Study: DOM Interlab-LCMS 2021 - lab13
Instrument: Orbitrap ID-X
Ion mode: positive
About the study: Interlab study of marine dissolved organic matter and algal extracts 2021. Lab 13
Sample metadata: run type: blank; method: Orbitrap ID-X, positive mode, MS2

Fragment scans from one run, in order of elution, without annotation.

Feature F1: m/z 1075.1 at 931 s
173.5, 60%; 281.6, 38%; 282.6, 100%; 282.6, 15%; 283.6, 31%; 285.3, 9%; 299.4, 9%; 299.6, 57%; 300.6, 12%; 355.4, 18%; 356.4, 8%; 357.4, 10%; 538.1, 80%; 539.1, 67%

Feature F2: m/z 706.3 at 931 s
91.1, 15%; 223.3, 14%; 287.3, 19%; 301.4, 18%; 355.4, 16%; 357.4, 43%; 358.4, 18%; 359.4, 19%; 360.4, 13%; 361.4, 18%; 362.4, 14%; 373.5, 15%; 431.5, 15%; 706.3, 100%

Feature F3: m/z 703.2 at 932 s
114.2, 41%; 223.3, 54%; 285.3, 42%; 299.4, 66%; 300.4, 38%; 355.4, 100%; 356.4, 98%; 359.4, 60%; 360.4, 50%; 371.5, 58%; 372.5, 67%; 429.5, 38%; 430.5, 57%; 446.6, 37%

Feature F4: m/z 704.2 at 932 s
114.2, 60%; 223.3, 50%; 285.3, 47%; 299.4, 57%; 301.4, 40%; 355.4, 96%; 356.4, 48%; 357.4, 100%; 359.4, 46%; 361.4, 58%; 371.5, 57%; 373.5, 57%; 431.5, 55%; 704.3, 57%

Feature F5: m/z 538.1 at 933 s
173.5, 1%; 281.6, 36%; 282.6, 100%; 283.6, 19%; 299.6, 39%; 300.6, 9%; 520.0, 1%; 538.1, 38%

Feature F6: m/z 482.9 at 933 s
89.1, 60%; 90.2, 2%; 130.2, 3%; 133.2, 45%; 173.5, 7%; 177.3, 15%; 195.3, 3%; 239.4, 3%; 283.5, 100%; 284.5, 13%; 441.7, 4%; 465.8, 6%; 466.8, 3%; 482.9, 8%

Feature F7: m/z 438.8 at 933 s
85.2, 2%; 89.1, 51%; 90.2, 2%; 130.2, 3%; 133.2, 42%; 134.2, 1%; 151.2, 3%; 173.5, 1%; 177.3, 7%; 195.3, 4%; 239.4, 100%; 240.4, 7%; 421.8, 7%; 438.8, 1%

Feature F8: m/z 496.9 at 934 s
89.1, 63%; 90.2, 4%; 133.2, 46%; 146.9, 3%; 173.5, 8%; 177.3, 20%; 195.3, 4%; 197.4, 3%; 239.4, 4%; 283.5, 100%; 284.5, 15%; 479.9, 6%; 480.9, 3%; 496.9, 6%

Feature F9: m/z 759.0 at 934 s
114.2, 15%; 167.2, 22%; 190.3, 18%; 225.3, 20%; 239.3, 36%; 299.4, 100%; 300.4, 25%; 322.4, 15%; 355.4, 22%; 359.4, 46%; 415.4, 21%; 429.5, 25%; 503.6, 24%; 504.6, 14%

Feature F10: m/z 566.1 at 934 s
173.5, 6%; 281.6, 30%; 282.6, 100%; 283.6, 18%; 299.6, 30%; 300.6, 7%; 309.6, 32%; 310.6, 92%; 311.6, 21%; 327.7, 28%; 328.7, 8%; 548.1, 1%; 549.1, 1%; 566.1, 68%

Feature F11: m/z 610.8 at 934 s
91.1, 13%; 149.2, 8%; 167.2, 7%; 221.3, 18%; 239.3, 19%; 281.3, 9%; 282.6, 8%; 285.3, 22%; 299.4, 21%; 355.4, 100%; 356.4, 29%; 419.4, 8%; 566.1, 8%; 610.8, 18%

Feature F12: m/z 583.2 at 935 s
89.1, 41%; 133.2, 39%; 173.5, 34%; 177.3, 9%; 281.6, 25%; 282.6, 72%; 282.6, 28%; 283.6, 73%; 284.6, 10%; 299.6, 30%; 300.6, 33%; 371.6, 49%; 539.1, 100%; 540.1, 26%

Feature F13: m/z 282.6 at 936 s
67.3, 5%; 69.4, 4%; 75.3, 5%; 83.9, 4%; 89.1, 8%; 91.2, 4%; 116.2, 5%; 126.4, 4%; 130.1, 5%; 133.2, 5%; 140.2, 5%; 173.5, 36%; 282.6, 100%; 282.6, 17%

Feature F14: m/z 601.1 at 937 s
88.8, 5%; 89.1, 29%; 133.2, 19%; 135.2, 5%; 146.8, 6%; 146.9, 6%; 173.5, 9%; 177.3, 7%; 283.5, 18%; 311.6, 31%; 415.7, 9%; 416.7, 12%; 561.1, 100%; 562.1, 26%

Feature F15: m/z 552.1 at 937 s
173.5, 12%; 173.5, 9%; 281.6, 9%; 282.6, 99%; 283.6, 18%; 295.6, 100%; 296.6, 92%; 296.6, 19%; 297.6, 17%; 299.6, 13%; 313.6, 70%; 314.6, 22%; 552.1, 61%; 552.2, 43%

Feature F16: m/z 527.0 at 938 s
89.1, 66%; 90.2, 4%; 130.2, 8%; 133.2, 71%; 134.2, 5%; 173.5, 5%; 173.5, 7%; 177.3, 14%; 221.4, 4%; 283.5, 5%; 327.5, 100%; 328.5, 21%; 509.9, 7%; 527.0, 15%

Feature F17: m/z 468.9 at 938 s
71.2, 3%; 89.1, 74%; 133.2, 51%; 134.2, 2%; 173.5, 5%; 173.5, 8%; 177.3, 16%; 195.3, 3%; 239.4, 9%; 283.5, 100%; 284.5, 13%; 451.8, 10%; 452.8, 4%; 468.9, 6%

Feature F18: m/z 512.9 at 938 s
89.1, 96%; 133.2, 93%; 134.2, 6%; 146.9, 4%; 173.5, 4%; 177.3, 26%; 239.4, 8%; 283.5, 12%; 327.5, 100%; 328.5, 17%; 411.2, 3%; 495.9, 7%; 496.9, 4%; 512.9, 14%

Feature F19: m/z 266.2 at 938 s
63.0, 21%; 81.5, 7%; 97.0, 6%; 100.2, 17%; 130.1, 31%; 130.8, 7%; 143.3, 6%; 146.8, 8%; 146.8, 11%; 146.9, 8%; 146.9, 7%; 173.5, 15%; 189.0, 6%; 225.4, 100%

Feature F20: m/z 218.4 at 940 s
57.1, 5%; 70.1, 6%; 71.2, 2%; 73.9, 2%; 88.2, 14%; 102.2, 3%; 106.2, 8%; 109.2, 2%; 114.3, 2%; 149.5, 2%; 173.5, 23%; 200.4, 12%; 209.9, 2%; 218.4, 100%

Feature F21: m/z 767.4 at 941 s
109.2, 7%; 110.4, 6%; 123.1, 7%; 159.8, 7%; 173.5, 100%; 206.5, 9%; 223.6, 8%; 225.9, 8%; 230.5, 27%; 255.5, 13%; 376.5, 8%; 427.7, 10%; 493.9, 11%; 767.2, 14%

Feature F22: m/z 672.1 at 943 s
89.1, 23%; 130.2, 4%; 133.2, 20%; 158.6, 4%; 173.5, 17%; 173.5, 17%; 177.3, 7%; 233.4, 100%; 234.4, 15%; 317.4, 3%; 439.8, 7%; 449.9, 3%; 459.7, 21%; 554.3, 3%

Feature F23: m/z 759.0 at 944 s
167.2, 22%; 190.3, 18%; 225.3, 16%; 239.3, 32%; 299.4, 100%; 300.4, 23%; 322.4, 15%; 355.4, 23%; 359.4, 41%; 415.4, 21%; 429.5, 23%; 503.6, 28%; 504.6, 14%; 759.0, 13%

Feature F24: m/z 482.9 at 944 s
89.1, 67%; 133.2, 48%; 173.5, 6%; 173.5, 4%; 177.3, 18%; 195.3, 4%; 239.4, 5%; 283.5, 100%; 284.5, 14%; 441.7, 8%; 442.7, 5%; 465.8, 7%; 482.9, 5%; 483.0, 4%

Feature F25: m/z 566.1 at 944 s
146.8, 2%; 173.5, 2%; 281.6, 32%; 282.6, 99%; 283.6, 20%; 299.6, 33%; 300.6, 8%; 309.6, 31%; 310.6, 100%; 311.6, 19%; 327.7, 31%; 328.7, 9%; 548.1, 2%; 566.1, 87%

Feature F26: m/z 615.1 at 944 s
87.1, 7%; 89.1, 90%; 119.9, 5%; 130.2, 10%; 133.2, 81%; 134.2, 5%; 173.5, 47%; 177.3, 30%; 327.5, 6%; 371.6, 10%; 415.7, 100%; 416.7, 23%; 598.0, 8%; 615.1, 51%

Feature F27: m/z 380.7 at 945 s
89.1, 73%; 133.2, 36%; 146.8, 4%; 146.8, 7%; 146.9, 6%; 151.2, 10%; 173.5, 8%; 175.1, 4%; 177.3, 10%; 195.3, 100%; 196.3, 9%; 363.7, 13%; 364.7, 7%; 366.5, 4%

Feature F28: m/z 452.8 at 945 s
89.1, 90%; 90.2, 11%; 97.2, 7%; 101.2, 10%; 133.2, 70%; 134.2, 14%; 156.5, 7%; 173.5, 20%; 177.3, 9%; 226.7, 7%; 239.4, 100%; 240.4, 42%; 283.5, 10%; 437.8, 7%

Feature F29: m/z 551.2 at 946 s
171.3, 2%; 173.5, 23%; 205.1, 2%; 228.1, 2%; 281.6, 4%; 282.6, 25%; 295.6, 23%; 296.6, 24%; 299.6, 6%; 310.6, 3%; 313.6, 15%; 463.3, 2%; 484.9, 2%; 551.2, 100%

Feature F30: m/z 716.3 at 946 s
89.1, 23%; 120.2, 22%; 133.2, 20%; 173.5, 11%; 173.5, 47%; 213.3, 6%; 233.4, 12%; 254.4, 6%; 387.7, 100%; 388.7, 31%; 430.8, 6%; 503.8, 18%; 698.3, 28%; 699.3, 25%

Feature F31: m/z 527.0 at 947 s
89.1, 90%; 90.2, 5%; 133.2, 77%; 134.2, 4%; 146.8, 3%; 173.5, 4%; 177.3, 16%; 239.4, 4%; 283.5, 7%; 327.5, 100%; 327.5, 4%; 328.5, 21%; 509.9, 7%; 527.0, 17%

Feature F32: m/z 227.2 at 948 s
54.2, 6%; 55.1, 6%; 56.3, 6%; 91.1, 100%; 100.2, 7%; 117.1, 13%; 118.1, 26%; 119.1, 14%; 140.1, 8%; 141.1, 13%; 162.1, 10%; 173.5, 13%; 173.5, 9%; 209.4, 8%

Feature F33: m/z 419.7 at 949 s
71.2, 47%; 85.2, 29%; 100.5, 5%; 149.2, 100%; 155.9, 4%; 171.3, 9%; 173.5, 21%; 173.5, 12%; 190.2, 5%; 201.3, 5%; 202.3, 4%; 228.0, 4%; 296.0, 5%; 402.6, 5%

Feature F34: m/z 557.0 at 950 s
87.1, 8%; 89.1, 100%; 130.2, 11%; 133.2, 92%; 134.2, 6%; 173.5, 14%; 177.3, 26%; 240.9, 5%; 327.5, 5%; 371.6, 91%; 372.6, 30%; 540.0, 10%; 541.0, 5%; 557.0, 29%

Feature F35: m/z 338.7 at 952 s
69.1, 24%; 71.2, 13%; 81.2, 13%; 83.2, 28%; 95.2, 17%; 97.2, 26%; 109.2, 16%; 111.2, 12%; 135.3, 12%; 149.3, 12%; 173.5, 24%; 303.6, 17%; 321.6, 29%; 338.7, 100%

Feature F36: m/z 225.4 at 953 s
99.1, 11%; 100.1, 19%; 114.1, 4%; 117.1, 35%; 118.1, 100%; 126.1, 4%; 140.1, 25%; 141.1, 48%; 144.1, 21%; 153.3, 8%; 162.1, 46%; 173.5, 4%; 185.2, 29%; 225.4, 13%

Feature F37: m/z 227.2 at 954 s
91.1, 100%; 117.1, 4%; 118.1, 10%; 140.1, 10%; 141.1, 15%; 142.1, 6%; 159.1, 5%; 162.1, 4%; 173.5, 10%; 176.6, 3%; 185.2, 9%; 209.4, 7%; 209.4, 3%; 227.4, 5%

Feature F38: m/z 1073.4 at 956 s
173.5, 28%; 173.6, 22%; 285.3, 43%; 286.3, 18%; 299.4, 39%; 355.4, 100%; 356.4, 37%; 359.4, 51%; 360.4, 17%; 371.5, 38%; 372.5, 26%; 429.5, 27%; 430.5, 21%; 445.6, 16%

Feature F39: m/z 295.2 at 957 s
61.5, 7%; 68.8, 5%; 79.9, 5%; 90.5, 5%; 91.1, 100%; 95.9, 5%; 97.2, 5%; 111.6, 5%; 152.9, 6%; 159.1, 38%; 166.4, 5%; 173.5, 12%; 213.0, 6%; 227.2, 6%

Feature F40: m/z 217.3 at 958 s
55.3, 3%; 57.5, 3%; 61.1, 2%; 63.9, 3%; 72.6, 3%; 81.0, 22%; 83.6, 3%; 89.5, 2%; 93.1, 3%; 96.4, 3%; 163.7, 3%; 167.9, 3%; 173.5, 5%; 217.3, 100%

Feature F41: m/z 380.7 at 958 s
71.2, 4%; 89.1, 55%; 91.1, 7%; 107.2, 5%; 108.1, 4%; 130.2, 4%; 133.2, 27%; 151.2, 8%; 173.5, 16%; 177.3, 9%; 195.3, 100%; 196.3, 7%; 340.7, 8%; 363.7, 10%

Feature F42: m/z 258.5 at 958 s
58.1, 42%; 62.1, 8%; 66.4, 4%; 81.0, 23%; 87.2, 4%; 91.1, 11%; 114.7, 4%; 146.8, 4%; 146.9, 5%; 173.5, 6%; 240.0, 5%; 240.5, 4%; 255.9, 4%; 258.5, 100%

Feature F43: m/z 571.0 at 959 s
87.1, 5%; 89.1, 81%; 130.2, 8%; 133.2, 76%; 134.2, 6%; 173.5, 9%; 173.5, 22%; 177.3, 24%; 327.5, 7%; 371.6, 100%; 372.6, 27%; 540.1, 4%; 554.0, 6%; 571.0, 31%

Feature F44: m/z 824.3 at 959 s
91.7, 10%; 173.5, 44%; 260.6, 10%; 304.6, 9%; 316.1, 9%; 487.6, 19%; 488.6, 20%; 599.9, 13%; 600.9, 36%; 601.9, 11%; 628.3, 10%; 712.1, 14%; 713.1, 100%; 714.1, 42%

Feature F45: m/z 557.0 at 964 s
81.0, 17%; 89.1, 100%; 91.1, 18%; 133.2, 92%; 159.1, 28%; 173.5, 35%; 177.3, 32%; 217.1, 62%; 227.2, 70%; 327.5, 10%; 353.2, 19%; 371.6, 96%; 372.6, 25%; 557.0, 24%

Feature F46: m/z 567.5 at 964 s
91.1, 38%; 159.1, 42%; 227.2, 100%; 281.6, 7%; 282.6, 18%; 283.6, 20%; 295.2, 10%; 300.6, 7%; 310.6, 15%; 310.6, 8%; 311.6, 30%; 328.7, 7%; 363.3, 17%; 567.1, 11%

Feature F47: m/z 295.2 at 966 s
62.5, 3%; 65.0, 5%; 65.5, 3%; 71.5, 3%; 74.9, 3%; 91.1, 100%; 110.8, 3%; 111.7, 4%; 140.3, 3%; 159.1, 31%; 159.3, 3%; 173.5, 10%; 227.2, 5%; 232.4, 3%

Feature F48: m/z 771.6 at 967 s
91.1, 10%; 146.8, 7%; 146.9, 6%; 159.1, 33%; 173.5, 10%; 176.1, 5%; 191.2, 5%; 227.2, 100%; 255.2, 5%; 295.2, 6%; 306.9, 5%; 363.3, 35%; 431.3, 28%; 501.9, 6%

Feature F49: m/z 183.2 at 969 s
60.0, 21%; 101.1, 4%; 114.1, 6%; 119.1, 43%; 132.1, 3%; 140.1, 3%; 142.1, 100%; 142.3, 2%; 143.1, 2%; 155.1, 8%; 173.5, 11%; 183.2, 8%; 183.4, 2%; 183.4, 3%

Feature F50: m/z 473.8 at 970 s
89.1, 7%; 133.2, 6%; 165.2, 4%; 173.5, 23%; 173.6, 5%; 201.6, 4%; 216.8, 4%; 227.2, 4%; 227.2, 5%; 386.7, 4%; 440.8, 4%; 457.5, 4%; 473.8, 5%; 473.8, 100%

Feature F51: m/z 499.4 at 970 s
87.2, 1%; 89.1, 2%; 91.1, 57%; 130.1, 2%; 133.2, 1%; 159.1, 54%; 173.5, 6%; 227.2, 100%; 228.2, 4%; 295.2, 4%; 363.3, 7%

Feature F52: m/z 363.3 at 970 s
89.1, 7%; 90.4, 1%; 91.1, 100%; 133.2, 3%; 146.8, 1%; 146.8, 1%; 146.9, 2%; 151.2, 3%; 159.1, 51%; 165.0, 1%; 173.5, 2%; 195.3, 6%; 227.2, 28%; 255.6, 1%

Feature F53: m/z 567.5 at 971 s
91.1, 31%; 159.1, 42%; 173.5, 9%; 227.2, 100%; 228.2, 6%; 282.6, 6%; 283.6, 9%; 295.2, 7%; 310.6, 4%; 310.6, 4%; 311.6, 9%; 363.3, 17%; 431.3, 6%; 567.1, 7%

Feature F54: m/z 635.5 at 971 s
91.1, 25%; 146.8, 1%; 146.9, 2%; 159.1, 43%; 173.5, 6%; 173.6, 1%; 227.2, 100%; 228.2, 4%; 273.4, 1%; 295.2, 5%; 302.0, 1%; 363.3, 25%; 364.3, 2%; 431.3, 13%

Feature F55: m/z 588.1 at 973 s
78.7, 1%; 79.7, 1%; 81.9, 1%; 125.4, 2%; 173.5, 13%; 227.2, 1%; 283.5, 4%; 306.2, 2%; 332.7, 2%; 381.4, 1%; 553.2, 1%; 588.1, 100%

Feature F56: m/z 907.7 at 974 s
159.1, 16%; 173.5, 96%; 227.2, 100%; 265.8, 8%; 295.2, 8%; 316.1, 7%; 363.3, 24%; 431.3, 25%; 432.3, 8%; 499.4, 8%; 519.2, 8%; 564.9, 8%; 635.5, 8%; 898.3, 9%

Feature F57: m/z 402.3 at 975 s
63.0, 17%; 91.1, 24%; 115.2, 4%; 130.1, 69%; 159.1, 11%; 171.2, 4%; 173.5, 14%; 198.2, 18%; 227.2, 5%; 233.0, 3%; 266.2, 22%; 283.5, 100%; 325.4, 4%; 402.7, 9%

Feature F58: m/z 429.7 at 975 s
66.8, 2%; 89.1, 3%; 146.8, 2%; 146.9, 2%; 173.5, 4%; 185.1, 4%; 253.1, 3%; 310.6, 3%; 310.9, 2%; 311.6, 18%; 418.2, 2%; 429.7, 2%; 429.7, 100%; 429.8, 4%

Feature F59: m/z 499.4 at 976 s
89.1, 1%; 91.1, 53%; 159.1, 55%; 160.1, 2%; 173.5, 2%; 173.5, 1%; 227.2, 100%; 228.2, 5%; 295.2, 4%; 363.3, 5%

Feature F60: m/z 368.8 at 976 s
62.1, 1%; 89.1, 1%; 91.1, 1%; 101.2, 1%; 117.9, 1%; 173.5, 2%; 195.8, 1%; 229.2, 1%; 246.8, 1%; 271.1, 1%; 324.6, 29%; 368.8, 100%; 368.8, 1%

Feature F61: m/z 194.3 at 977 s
58.1, 20%; 59.1, 2%; 71.2, 1%; 107.2, 12%; 135.2, 92%; 135.2, 2%; 143.8, 1%; 149.2, 2%; 152.9, 1%; 173.5, 2%; 176.2, 3%; 192.2, 1%; 194.3, 100%; 194.4, 4%

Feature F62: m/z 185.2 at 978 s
62.0, 11%; 99.1, 7%; 117.1, 46%; 118.1, 67%; 121.1, 25%; 140.1, 97%; 141.1, 100%; 144.1, 68%; 145.1, 22%; 173.5, 20%; 173.5, 12%; 181.2, 9%; 185.2, 14%; 185.3, 9%

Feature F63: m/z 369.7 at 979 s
80.7, 2%; 86.2, 2%; 91.1, 2%; 146.8, 3%; 170.0, 2%; 173.5, 3%; 240.2, 2%; 308.6, 2%; 324.6, 88%; 325.7, 17%; 369.6, 4%; 369.7, 33%; 369.8, 64%; 369.8, 100%

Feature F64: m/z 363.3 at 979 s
89.1, 6%; 91.1, 100%; 133.2, 3%; 159.1, 50%; 173.5, 1%; 195.3, 5%; 227.2, 24%

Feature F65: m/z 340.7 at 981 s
60.1, 4%; 114.4, 1%; 146.6, 1%; 148.9, 1%; 155.3, 2%; 173.5, 2%; 173.5, 6%; 196.1, 1%; 294.4, 1%; 296.6, 4%; 309.5, 1%; 340.7, 11%; 340.7, 100%; 340.8, 2%

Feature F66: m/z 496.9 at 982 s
89.1, 62%; 130.2, 8%; 133.2, 56%; 134.2, 4%; 173.5, 23%; 177.3, 16%; 195.3, 4%; 197.3, 3%; 197.4, 4%; 239.4, 4%; 283.5, 100%; 284.5, 13%; 479.9, 8%; 496.9, 7%

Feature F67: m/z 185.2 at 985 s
62.0, 14%; 99.1, 8%; 117.1, 48%; 118.1, 67%; 121.1, 28%; 122.1, 7%; 140.1, 100%; 141.1, 98%; 144.1, 56%; 145.1, 13%; 162.1, 7%; 173.5, 9%; 182.2, 8%; 185.2, 11%

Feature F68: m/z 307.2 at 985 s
63.0, 33%; 63.7, 3%; 83.1, 3%; 86.1, 8%; 90.7, 3%; 91.1, 100%; 130.1, 90%; 137.2, 4%; 159.1, 4%; 173.5, 6%; 173.5, 5%; 198.2, 10%; 211.6, 3%; 307.5, 5%

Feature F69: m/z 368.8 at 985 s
173.5, 3%; 324.6, 22%; 327.4, 1%; 368.7, 1%; 368.8, 100%

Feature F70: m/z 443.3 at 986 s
81.0, 3%; 91.1, 100%; 130.1, 5%; 157.6, 2%; 159.1, 42%; 173.5, 3%; 173.5, 8%; 217.1, 5%; 227.2, 23%; 239.1, 23%; 261.1, 14%; 266.2, 3%; 279.2, 2%; 307.2, 23%

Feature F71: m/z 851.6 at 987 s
91.1, 10%; 132.9, 8%; 141.6, 8%; 159.1, 14%; 161.1, 7%; 173.5, 100%; 206.2, 8%; 227.2, 44%; 307.2, 20%; 403.2, 10%; 443.3, 22%; 489.8, 9%; 555.0, 11%; 831.3, 12%

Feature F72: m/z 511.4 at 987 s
70.7, 6%; 89.1, 13%; 91.1, 100%; 130.1, 9%; 133.2, 12%; 159.1, 56%; 173.5, 30%; 194.1, 6%; 227.2, 64%; 239.1, 25%; 261.1, 20%; 266.2, 6%; 307.2, 72%; 375.3, 6%

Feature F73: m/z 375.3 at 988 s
63.0, 8%; 91.1, 100%; 130.1, 18%; 133.8, 4%; 159.1, 17%; 173.5, 4%; 173.5, 12%; 217.1, 8%; 227.2, 8%; 239.1, 17%; 261.1, 10%; 266.2, 4%; 271.1, 6%; 333.4, 4%

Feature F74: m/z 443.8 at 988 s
72.0, 1%; 91.1, 14%; 129.2, 1%; 159.1, 3%; 160.4, 1%; 173.5, 11%; 173.5, 2%; 227.2, 3%; 261.1, 2%; 265.9, 1%; 307.2, 2%; 337.5, 1%; 443.7, 3%; 443.8, 100%

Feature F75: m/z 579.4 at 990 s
91.1, 100%; 159.1, 62%; 173.5, 15%; 227.2, 90%; 239.1, 29%; 261.1, 18%; 282.6, 37%; 295.6, 15%; 296.6, 16%; 307.2, 93%; 310.6, 20%; 323.6, 15%; 323.7, 26%; 324.6, 19%

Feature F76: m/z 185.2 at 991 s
62.0, 10%; 99.1, 7%; 117.1, 54%; 118.1, 62%; 121.1, 24%; 140.1, 98%; 141.1, 100%; 142.1, 6%; 144.1, 58%; 162.1, 6%; 173.5, 7%; 181.2, 7%; 182.2, 8%; 185.2, 15%

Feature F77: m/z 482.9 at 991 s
89.1, 69%; 91.1, 3%; 130.2, 3%; 133.2, 52%; 134.2, 3%; 173.5, 4%; 177.3, 19%; 195.3, 5%; 239.4, 3%; 283.5, 100%; 284.5, 14%; 441.7, 3%; 465.8, 6%; 482.9, 7%

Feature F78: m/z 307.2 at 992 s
63.0, 13%; 85.2, 2%; 91.1, 100%; 96.8, 2%; 130.1, 38%; 159.1, 3%; 171.2, 2%; 173.5, 11%; 198.2, 2%; 203.5, 2%; 204.0, 2%; 217.1, 4%; 239.1, 4%; 272.2, 2%

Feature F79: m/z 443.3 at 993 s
89.6, 1%; 91.1, 100%; 130.1, 2%; 159.1, 36%; 173.5, 5%; 173.5, 2%; 217.1, 6%; 224.8, 1%; 227.2, 21%; 239.1, 19%; 261.1, 14%; 279.2, 2%; 307.2, 23%; 308.2, 1%

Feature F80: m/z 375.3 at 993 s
82.2, 3%; 91.1, 100%; 96.2, 3%; 130.1, 10%; 159.1, 24%; 173.5, 18%; 222.1, 3%; 227.2, 4%; 239.1, 18%; 261.1, 8%; 289.2, 7%; 307.2, 8%; 312.2, 6%; 335.2, 6%

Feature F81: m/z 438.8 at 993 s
71.2, 3%; 89.1, 62%; 130.2, 3%; 133.2, 52%; 151.2, 6%; 173.5, 6%; 177.3, 9%; 195.3, 6%; 221.3, 2%; 239.4, 100%; 240.4, 7%; 357.5, 11%; 370.2, 3%; 421.8, 8%

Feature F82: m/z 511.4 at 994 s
89.1, 11%; 91.1, 100%; 133.2, 9%; 159.1, 52%; 173.5, 11%; 173.5, 15%; 227.2, 60%; 228.2, 4%; 239.1, 20%; 261.1, 15%; 280.2, 5%; 307.2, 77%; 348.3, 5%; 375.3, 5%

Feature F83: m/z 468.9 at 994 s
89.1, 77%; 91.1, 10%; 133.2, 54%; 173.5, 8%; 177.3, 18%; 185.1, 6%; 195.3, 5%; 239.1, 10%; 239.4, 10%; 281.1, 4%; 283.5, 100%; 284.5, 11%; 451.8, 8%; 468.9, 5%

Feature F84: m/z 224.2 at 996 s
93.2, 44%; 114.1, 85%; 121.2, 19%; 132.1, 27%; 142.1, 22%; 155.1, 79%; 156.1, 62%; 160.1, 29%; 165.2, 32%; 178.1, 35%; 179.2, 100%; 183.2, 64%; 201.2, 84%; 224.4, 85%

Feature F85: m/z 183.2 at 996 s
57.0, 3%; 60.0, 30%; 95.2, 2%; 101.1, 30%; 114.1, 10%; 119.1, 100%; 129.1, 5%; 132.1, 2%; 140.1, 2%; 141.1, 2%; 142.1, 2%; 142.1, 82%; 155.1, 2%; 183.4, 2%

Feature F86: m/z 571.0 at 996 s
87.1, 6%; 89.1, 86%; 91.1, 8%; 130.2, 6%; 133.2, 83%; 173.5, 18%; 177.3, 29%; 221.4, 6%; 299.2, 8%; 327.5, 5%; 371.6, 6%; 371.6, 100%; 372.6, 24%; 571.0, 28%

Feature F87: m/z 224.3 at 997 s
93.2, 33%; 114.1, 100%; 115.1, 20%; 133.1, 18%; 138.1, 31%; 142.1, 50%; 155.1, 21%; 156.1, 46%; 160.1, 19%; 165.2, 24%; 178.1, 28%; 179.2, 27%; 201.2, 39%; 224.4, 52%

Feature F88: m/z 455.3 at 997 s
89.1, 10%; 91.1, 100%; 130.1, 12%; 133.2, 5%; 146.8, 7%; 159.1, 15%; 173.5, 8%; 183.1, 4%; 227.2, 10%; 239.1, 24%; 239.4, 7%; 261.1, 16%; 278.2, 8%; 307.2, 20%

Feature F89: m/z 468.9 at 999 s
89.1, 70%; 91.1, 15%; 130.2, 7%; 133.2, 57%; 173.5, 21%; 177.3, 15%; 185.1, 4%; 239.1, 12%; 239.4, 11%; 281.1, 4%; 283.5, 100%; 284.5, 15%; 451.8, 12%; 468.9, 4%

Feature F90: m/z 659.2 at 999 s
89.1, 100%; 91.1, 39%; 133.2, 92%; 159.1, 25%; 173.5, 27%; 173.5, 20%; 177.3, 31%; 227.2, 35%; 239.1, 27%; 261.1, 10%; 307.2, 40%; 459.7, 78%; 460.7, 11%; 659.2, 36%

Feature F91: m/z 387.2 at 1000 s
63.0, 9%; 76.5, 4%; 91.1, 100%; 106.2, 4%; 125.3, 5%; 130.1, 28%; 159.1, 4%; 173.5, 12%; 173.5, 14%; 239.1, 9%; 266.8, 4%; 278.2, 10%; 387.6, 7%; 387.6, 67%
